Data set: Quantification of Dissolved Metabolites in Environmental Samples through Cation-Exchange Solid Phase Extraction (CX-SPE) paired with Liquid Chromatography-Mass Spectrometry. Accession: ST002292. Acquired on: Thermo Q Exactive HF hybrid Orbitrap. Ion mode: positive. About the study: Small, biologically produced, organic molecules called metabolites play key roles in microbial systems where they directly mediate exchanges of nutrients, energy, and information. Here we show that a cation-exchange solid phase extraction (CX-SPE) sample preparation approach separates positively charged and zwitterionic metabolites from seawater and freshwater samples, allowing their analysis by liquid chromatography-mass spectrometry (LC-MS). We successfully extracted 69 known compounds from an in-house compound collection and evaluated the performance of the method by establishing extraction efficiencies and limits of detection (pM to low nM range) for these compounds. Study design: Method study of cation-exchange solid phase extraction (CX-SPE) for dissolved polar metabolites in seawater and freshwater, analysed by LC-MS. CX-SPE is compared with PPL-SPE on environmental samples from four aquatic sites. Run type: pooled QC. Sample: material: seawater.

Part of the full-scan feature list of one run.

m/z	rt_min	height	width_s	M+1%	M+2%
134.118	10.46	1.4e4	12	-	-
401.124	10.46	1.4e4	10	-	-
252.108	10.47	1.1e5	18	-	-
216.124	10.47	1.3e4	9	-	-
274.090	10.49	2.2e4	16	-	-
275.278	10.49	2.0e4	162	-	-
335.978	10.49	1.5e4	12	-	-
144.066	10.49	1.5e4	13	-	-
351.991	10.50	2.3e4	52	-	-
180.113	10.50	1.7e4	25	-	-
155.082	10.50	1.6e4	24	-	-
202.108	10.50	1.6e4	10	-	-
114.103	10.52	7.1e4	4	-	-
137.082	10.52	3.9e4	6	-	-
139.098	10.52	3.1e4	8	-	-
475.705	10.52	2.6e4	47	-	-
123.067	10.52	2.5e4	14	-	-
141.066	10.52	2.4e4	24	-	-
178.108	10.52	1.7e4	8	-	-
130.098	10.54	8.2e4	5	-	-
447.692	10.54	6.9e4	72	-	-
142.098	10.54	5.1e4	6	-	-
144.113	10.54	3.9e4	5	-	-
89.035	10.54	2.6e4	24	-	-
141.102	10.54	2.5e4	7	-	-
102.075	10.54	2.4e4	10	-	-
170.129	10.54	2.4e4	14	-	-
177.114	10.54	2.3e4	10	-	-
180.109	10.54	2.3e4	88	-	-
135.067	10.54	2.3e4	7	-	-
207.124	10.54	2.0e4	12	-	-
153.102	10.54	1.9e4	18	-	-
122.060	10.54	1.8e4	14	-	-
195.088	10.54	1.8e4	4	-	-
160.108	10.54	1.7e4	9	-	-
219.047	10.54	1.7e4	49	-	-
86.072	10.54	1.6e4	33	-	-
402.016	10.54	1.5e4	6	-	-
148.112	10.54	1.4e4	15	-	-
112.062	10.55	6.6e4	11	-	-
532.721	10.55	2.3e4	18	-	-
97.051	10.55	2.2e4	14	-	-
98.061	10.55	2.2e4	80	-	-
167.154	10.55	1.7e4	11	-	-
127.050	10.55	1.5e4	25	-	-
161.096	10.55	1.4e4	27	-	-
150.092	10.55	1.3e4	10	-	-
67.030	10.55	1.3e4	15	-	-
84.081	10.57	1.5e4	41	-	-
126.055	10.57	1.5e4	16	-	-
525.106	10.59	2.2e4	13	-	-
251.223	10.59	1.8e4	41	-	-
61.042	10.59	1.6e4	54	-	-
106.066	10.59	1.5e4	10	-	-
63.064	10.59	1.4e4	6	-	-
106.053	10.60	4.3e4	5	-	-
70.041	10.60	1.9e4	21	-	-
97.065	10.60	1.7e4	141	-	-
98.097	10.60	1.7e4	27	-	-
84.058	10.60	1.4e4	8	-	-
181.170	10.60	1.4e4	4	-	-
249.124	10.62	1.4e4	28	-	-
252.137	10.62	1.3e4	9	-	-
220.064	10.63	2.3e4	8	-	-
198.185	10.63	1.5e4	10	-	-
82.053	10.63	1.4e4	15	-	-
186.913	10.63	1.4e4	5	-	-
106.053	10.65	4.0e4	6	-	-
173.129	10.66	1.7e4	13	-	-
420.121	10.66	1.7e4	13	-	-
434.039	10.66	1.3e4	6	-	-
111.069	10.68	8.0e4	26	-	-
111.075	10.68	1.9e4	30	-	-
429.198	10.68	1.8e4	12	-	-
335.158	10.68	1.4e4	16	-	-
217.089	10.68	1.4e4	28	-	-
341.087	10.68	1.4e4	9	-	-
178.058	10.70	3.4e4	144	-	-
371.092	10.70	2.2e4	23	-	-
506.040	10.70	1.4e4	15	-	-
269.992	10.70	1.3e4	17	-	-
105.045	10.72	8.0e4	17	-	-
369.102	10.72	1.9e4	58	-	-
139.098	10.72	1.9e4	18	-	-
213.160	10.72	1.8e4	241	-	-
666.132	10.72	1.7e4	8	-	-
152.071	10.72	1.7e4	7	-	-
578.275	10.72	1.5e4	7	-	-
169.097	10.72	1.4e4	10	-	-
319.055	10.72	1.4e4	17	-	-
227.139	10.72	1.4e4	9	-	-
318.301	10.72	1.4e4	17	-	-
132.056	10.73	1.6e4	14	-	-
89.060	10.73	1.4e4	30	-	-
170.097	10.75	1.6e4	16	-	-
448.692	10.75	1.6e4	26	-	-
233.915	10.75	1.4e4	14	-	-
195.113	10.75	1.4e4	9	-	-
106.053	10.76	4.8e4	15	-	-
312.117	10.76	2.6e4	16	-	-
136.076	10.76	2.0e4	24	-	-
187.144	10.76	1.6e4	18	-	-
158.077	10.76	1.5e4	17	-	-
226.211	10.76	1.4e4	23	-	-
428.276	10.76	1.4e4	7	-	-
94.053	10.78	1.5e4	15	-	-
186.222	10.78	1.4e4	23	-	-
489.991	10.78	1.3e4	19	-	-
241.155	10.80	2.6e4	63	-	-
398.000	10.80	1.7e4	30	-	-
135.044	10.80	1.6e4	17	-	-
469.705	10.81	3.4e4	9	-	-
340.042	10.83	1.8e4	44	-	-
261.121	10.83	1.5e4	13	-	-
167.154	10.83	1.3e4	24	-	-
142.123	10.84	1.9e4	431	-	-
102.034	10.84	1.6e4	19	-	-
361.603	10.84	1.4e4	6	-	-
152.118	10.84	1.4e4	12	-	-
215.103	10.84	1.3e4	8	-	-
220.133	10.84	1.3e4	22	-	-
124.040	10.86	3.6e4	16	-	-
133.064	10.86	2.5e4	52	-	-
353.207	10.86	2.0e4	60	-	-
358.162	10.86	1.6e4	30	-	-
210.113	10.86	1.4e4	34	-	-
195.088	10.86	1.4e4	8	-	-
229.072	10.89	1.4e4	7	-	-
406.204	10.91	3.4e4	132	-	-
137.038	10.91	1.6e4	7	-	-
181.170	10.91	1.5e4	22	-	-
173.071	10.91	1.4e4	15	-	-
209.043	10.91	1.4e4	15	-	-
112.040	10.92	1.9e4	130	-	-
233.124	10.94	1.5e4	10	-	-
130.098	10.94	1.4e4	5	-	-
281.150	10.94	1.4e4	11	-	-
150.113	10.94	1.4e4	34	-	-
150.092	10.94	1.3e4	17	-	-
169.058	10.96	3.1e4	21	-	-
147.984	10.96	1.6e4	16	-	-
142.939	10.96	1.4e4	11	-	-
148.080	10.97	1.5e4	17	-	-
166.086	10.97	1.4e4	14	-	-
810.134	10.99	5.0e4	18	30	-
133.069	10.99	1.7e4	13	-	-
489.991	10.99	1.4e4	6	-	-
411.261	11.00	1.9e4	9	-	-
198.186	11.00	1.7e4	12	-	-
335.158	11.00	1.6e4	12	-	-
399.347	11.00	1.4e4	14	-	-
137.984	11.00	1.3e4	20	-	-
143.154	11.02	1.7e4	23	-	-
135.055	11.04	1.8e4	66	-	-
114.055	11.04	1.8e4	58	-	-
315.301	11.04	1.5e4	33	-	-
120.941	11.04	1.4e4	13	-	-
109.102	11.04	1.4e4	23	-	-
122.060	11.05	1.8e4	167	-	-
113.060	11.05	1.7e4	40	-	-
157.170	11.05	1.4e4	18	-	-
117.055	11.08	3.3e4	12	-	-
164.107	11.08	1.4e4	7	-	-
194.129	11.10	1.5e4	8	-	-
397.974	11.12	2.2e4	75	-	-
322.867	11.12	1.6e4	16	-	-
352.260	11.12	1.4e4	7	-	-
105.045	11.13	8.3e4	146	-	-
133.061	11.13	5.9e4	26	-	-
84.045	11.15	5.2e4	26	-	-
141.114	11.15	2.0e4	138	-	-
171.088	11.15	1.8e4	4	-	-
193.109	11.15	1.6e4	5	-	-
140.082	11.16	1.0e5	7	-	-
114.103	11.16	8.9e4	4	-	-
99.092	11.16	8.3e4	6	-	-
117.066	11.16	7.5e4	7	-	-
130.098	11.16	7.3e4	5	-	-
130.134	11.16	7.0e4	4	-	-
100.087	11.16	5.8e4	6	-	-
116.082	11.16	5.6e4	5	-	-
142.098	11.16	4.7e4	7	-	-
137.082	11.16	4.6e4	6	-	-
154.098	11.16	4.5e4	6	-	-
139.098	11.16	4.3e4	5	-	-
100.051	11.16	4.2e4	6	-	-
101.108	11.16	4.1e4	8	-	-
114.067	11.16	4.1e4	18	-	-
128.118	11.16	3.9e4	4	-	-
153.114	11.16	3.8e4	5	-	-
155.093	11.16	3.7e4	4	-	-
154.134	11.16	3.6e4	4	-	-
89.035	11.16	3.6e4	7	-	-
169.109	11.16	3.5e4	6	-	-
99.067	11.16	3.4e4	6	-	-
144.113	11.16	3.2e4	4	-	-
170.093	11.16	3.2e4	9	-	-
141.077	11.16	3.1e4	7	-	-
102.075	11.16	3.0e4	9	-	-
152.118	11.16	2.8e4	8	-	-
181.109	11.16	2.7e4	5	-	-
156.113	11.16	2.5e4	4	-	-
170.129	11.16	2.5e4	7	-	-
158.093	11.16	2.5e4	5	-	-
180.113	11.16	2.1e4	5	-	-
179.093	11.16	2.1e4	7	-	-
86.072	11.16	2.0e4	18	-	-
127.050	11.16	2.0e4	19	-	-
103.051	11.16	1.9e4	5	-	-
167.129	11.16	1.9e4	5	-	-
381.110	11.16	1.8e4	5	-	-
207.124	11.16	1.8e4	11	-	-
169.097	11.16	1.8e4	16	-	-
153.102	11.16	1.7e4	57	-	-
178.108	11.16	1.7e4	5	-	-
177.114	11.16	1.7e4	9	-	-
195.088	11.16	1.6e4	18	-	-
164.093	11.16	1.6e4	8	-	-
127.098	11.16	1.5e4	4	-	-
159.113	11.16	1.5e4	19	-	-
142.061	11.16	1.4e4	5	-	-
160.108	11.16	1.4e4	26	-	-
155.082	11.16	1.3e4	9	-	-
155.043	11.18	2.9e4	24	-	-
115.051	11.18	1.4e4	14	-	-
345.078	11.20	2.8e4	17	-	-
198.060	11.21	1.6e4	8	-	-
97.051	11.23	1.9e4	12	-	-
135.067	11.23	1.5e4	56	-	-
222.113	11.23	1.4e4	8	-	-
245.079	11.24	5.3e4	227	-	-
133.074	11.24	2.2e4	9	-	-
106.066	11.24	1.5e4	10	-	-
341.087	11.24	1.4e4	14	-	-
82.049	11.24	1.4e4	7	-	-
166.086	11.24	1.3e4	8	-	-
280.092	11.26	4.0e4	12	-	-
515.988	11.26	1.7e4	94	-	-
112.062	11.28	4.4e4	14	-	-
84.081	11.28	1.7e4	23	-	-
358.162	11.28	1.6e4	22	-	-
319.055	11.28	1.5e4	9	-	-
230.096	11.31	8.4e4	10	-	-
252.078	11.31	2.5e4	9	-	-
336.862	11.31	2.3e4	69	-	-
489.991	11.31	1.6e4	17	-	-
678.997	11.31	1.6e4	34	-	-
336.181	11.31	1.5e4	8	-	-
98.097	11.31	1.4e4	20	-	-
353.207	11.33	1.6e4	32	-	-
420.121	11.33	1.4e4	12	-	-
422.185	11.34	1.4e4	24	-	-
149.060	11.34	1.3e4	32	-	-
340.042	11.36	1.6e4	55	-	-
108.045	11.36	1.5e4	13	-	-
245.107	11.36	1.5e4	8	-	-
150.092	11.38	1.7e4	56	-	-
143.154	11.38	1.4e4	7	-	-
167.154	11.38	1.4e4	66	-	-
152.071	11.39	1.4e4	11	-	-
175.108	11.39	1.3e4	6	-	-
186.222	11.41	1.4e4	9	-	-
106.053	11.42	4.4e4	42	-	-
369.101	11.42	1.5e4	16	-	-
159.031	11.42	1.5e4	10	-	-
141.066	11.42	1.4e4	13	-	-
214.127	11.44	1.9e4	32	-	-
317.997	11.44	1.5e4	21	-	-
86.072	11.44	1.4e4	32	-	-
140.034	11.46	3.1e4	117	-	-
664.117	11.46	2.1e4	17	-	-
401.888	11.46	1.6e4	19	-	-
407.050	11.48	1.5e4	14	-	-
140.107	11.48	1.4e4	16	-	-
207.161	11.49	1.4e4	27	-	-
411.261	11.52	1.4e4	15	-	-
397.020	11.54	6.7e4	20	-	-
161.129	11.54	5.0e4	168	-	-
210.998	11.54	1.9e4	8	-	-
316.015	11.54	1.7e4	18	-	-
229.072	11.54	1.6e4	42	-	-
141.047	11.56	3.1e4	35	-	-
291.069	11.56	2.4e4	87	-	-
175.098	11.56	1.5e4	24	-	-
249.124	11.56	1.4e4	23	-	-
82.049	11.56	1.4e4	18	-	-
348.071	11.57	3.5e4	21	-	-
453.015	11.57	3.0e4	18	-	-
431.033	11.57	3.0e4	17	-	-
352.059	11.57	2.9e4	17	-	-
419.001	11.57	2.3e4	21	-	-
586.125	11.57	1.4e4	11	-	-
121.967	11.57	1.4e4	12	-	-
166.086	11.57	1.3e4	6	-	-
230.150	11.59	2.1e4	217	-	-
474.997	11.59	1.9e4	21	-	-
225.087	11.59	1.8e4	8	-	-
164.107	11.59	1.5e4	17	-	-
217.089	11.59	1.4e4	67	-	-
179.065	11.60	3.4e4	114	-	-
150.014	11.60	2.7e4	16	-	-
88.040	11.60	2.6e4	20	-	-
242.223	11.60	2.0e4	52	-	-
108.081	11.60	1.5e4	14	-	-
135.044	11.60	1.5e4	47	-	-
106.050	11.62	9.8e4	14	-	-
217.107	11.62	1.5e4	35	-	-
304.900	11.62	1.4e4	29	-	-
249.096	11.64	2.8e4	13	-	-
371.092	11.64	1.7e4	63	-	-
229.119	11.64	1.5e4	17	-	-
121.076	11.65	1.8e4	104	-	-
266.124	11.65	1.6e4	21	-	-
170.129	11.65	1.3e4	30	-	-
280.900	11.67	1.9e4	69	-	-
515.988	11.67	1.6e4	9	-	-
355.074	11.69	2.9e4	22	-	-
266.173	11.69	2.1e4	197	-	-
154.087	11.70	1.3e4	12	-	-
120.941	11.72	1.4e4	18	-	-
410.375	11.73	1.3e4	26	-	-
102.067	11.75	8.9e4	4	-	-
117.066	11.75	7.1e4	13	-	-
99.092	11.75	5.4e4	6	-	-
114.103	11.75	4.3e4	6	-	-
116.082	11.75	3.7e4	6	-	-
170.093	11.75	2.5e4	5	-	-
137.082	11.75	2.4e4	17	-	-
144.113	11.75	2.4e4	10	-	-
99.067	11.75	2.2e4	9	-	-
115.964	11.75	2.0e4	20	-	-
181.109	11.75	1.6e4	5	-	-
160.108	11.75	1.6e4	17	-	-
352.260	11.75	1.5e4	30	-	-
316.015	11.75	1.4e4	12	-	-
141.066	11.75	1.3e4	11	-	-
103.051	11.77	3.7e4	12	-	-
276.895	11.80	2.3e4	122	-	-
76.040	11.83	4.8e4	15	-	-
217.082	11.83	1.8e4	15	-	-
87.045	11.85	7.5e4	11	-	-
399.891	11.85	1.9e4	204	-	-
69.034	11.85	1.5e4	8	-	-
474.894	11.85	1.5e4	49	-	-
387.087	11.85	1.3e4	16	-	-
360.150	11.87	6.3e4	16	-	-
68.050	11.87	1.7e4	29	-	-
130.050	11.88	6.0e4	16	-	-
214.006	11.88	1.8e4	14	-	-
250.178	11.88	1.5e4	60	-	-
93.034	11.88	1.5e4	154	-	-
478.865	11.88	1.4e4	13	-	-
515.988	11.88	1.3e4	15	-	-
154.017	11.88	1.3e4	10	-	-
358.844	11.88	1.3e4	21	-	-
396.917	11.90	2.3e4	138	-	-
126.078	11.90	2.3e4	35	-	-
150.113	11.90	1.5e4	38	-	-
233.915	11.90	1.4e4	19	-	-
229.199	11.92	1.8e4	102	-	-
212.053	11.95	3.4e4	15	-	-
192.025	11.95	2.1e4	16	-	-
84.045	11.96	4.3e4	20	-	-
190.071	11.96	4.0e4	14	-	-
155.154	11.98	2.9e4	32	-	-
335.979	11.98	2.2e4	53	-	-
133.064	11.98	2.2e4	55	-	-
102.034	11.98	2.1e4	69	-	-
140.038	12.00	4.5e4	21	-	-
229.072	12.00	1.5e4	37	-	-
214.127	12.00	1.5e4	13	-	-
397.974	12.00	1.3e4	21	-	-
137.071	12.01	1.3e4	56	-	-
279.903	12.03	2.4e4	78	-	-
353.207	12.06	1.4e4	51	-	-
302.305	12.06	1.3e4	32	-	-
382.877	12.08	2.9e4	79	-	-
191.018	12.08	1.4e4	9	-	-
198.085	12.10	9.6e4	13	-	-
300.885	12.11	8.1e4	110	-	-
114.055	12.11	1.4e4	36	-	-
220.067	12.11	1.4e4	9	-	-
251.223	12.11	1.3e4	9	-	-
132.077	12.13	1.5e4	11	-	-
140.959	12.16	8.2e4	221	-	-
103.062	12.16	2.2e4	25	-	-
360.852	12.16	1.6e4	46	-	-
158.118	12.16	1.4e4	24	-	-
136.076	12.16	1.4e4	62	-	-
269.063	12.16	1.4e4	15	-	-
150.092	12.16	1.4e4	17	-	-
356.881	12.18	3.9e4	65	-	-
378.863	12.18	2.6e4	69	-	-
106.053	12.19	4.2e4	8	-	-
114.103	12.19	1.9e4	11	-	-
294.875	12.19	1.5e4	36	-	-
127.062	12.19	1.5e4	14	-	-
130.098	12.19	1.3e4	9	-	-
86.072	12.19	1.3e4	13	-	-
134.045	12.21	6.9e4	17	-	-
